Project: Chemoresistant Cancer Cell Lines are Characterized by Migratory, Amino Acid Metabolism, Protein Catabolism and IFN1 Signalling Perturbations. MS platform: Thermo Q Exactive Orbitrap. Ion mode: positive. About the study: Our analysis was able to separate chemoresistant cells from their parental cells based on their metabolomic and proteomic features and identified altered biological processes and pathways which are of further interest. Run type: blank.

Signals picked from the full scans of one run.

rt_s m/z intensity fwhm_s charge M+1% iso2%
1729 475.326 6.4e6 122 1 36 -
1729 330.124 8.3e6 88 - - -
1729 147.026 2.3e6 86 - - -
1730 145.979 1.4e7 111 - - -
1731 144.982 1.8e9 123 1 4 45
1731 103.955 8.7e7 122 - - -
1731 121.966 1.8e7 92 - - -
1731 291.095 1.6e6 10 - - -
1732 212.897 1.8e6 46 - - -
1734 144.938 5.2e6 37 - - -
1734 146.964 3.0e6 8 - - -
1734 228.911 1.8e6 37 - - -
1735 144.105 2.4e6 9 - - -
1735 145.868 2.3e6 10 - - -
1736 146.990 9.2e6 109 - - -
1736 146.932 2.2e6 31 - - -
1737 144.994 1.6e7 112 - - -
1737 144.935 5.2e6 37 - - -
1737 145.008 3.7e6 9 - - -
1737 146.957 3.0e6 5 - - -
1737 268.904 2.2e6 30 - - -
1738 226.913 6.1e6 58 - - -
1738 270.902 1.7e6 55 - - -
1738 246.876 1.7e6 100 - - -
1739 105.954 4.0e7 101 - - -
1739 104.959 2.7e6 59 - - -
1740 144.991 1.9e7 105 - - -
1740 145.030 4.3e6 30 - - -
1740 146.961 3.4e6 7 - - -
1740 313.847 1.9e6 32 - - -
1741 123.964 7.8e6 81 - - -
1741 131.962 2.5e6 70 - - -
1741 315.845 2.5e6 72 - - -
1742 112.087 1.3e6 14 - - -
1744 144.987 2.9e7 96 - - -
1744 291.095 1.5e6 20 - - -
1746 147.977 7.5e6 91 - - -
1747 145.005 8.9e6 7 - - -
1747 146.960 4.8e6 6 - - -
1747 147.003 3.7e6 5 - - -
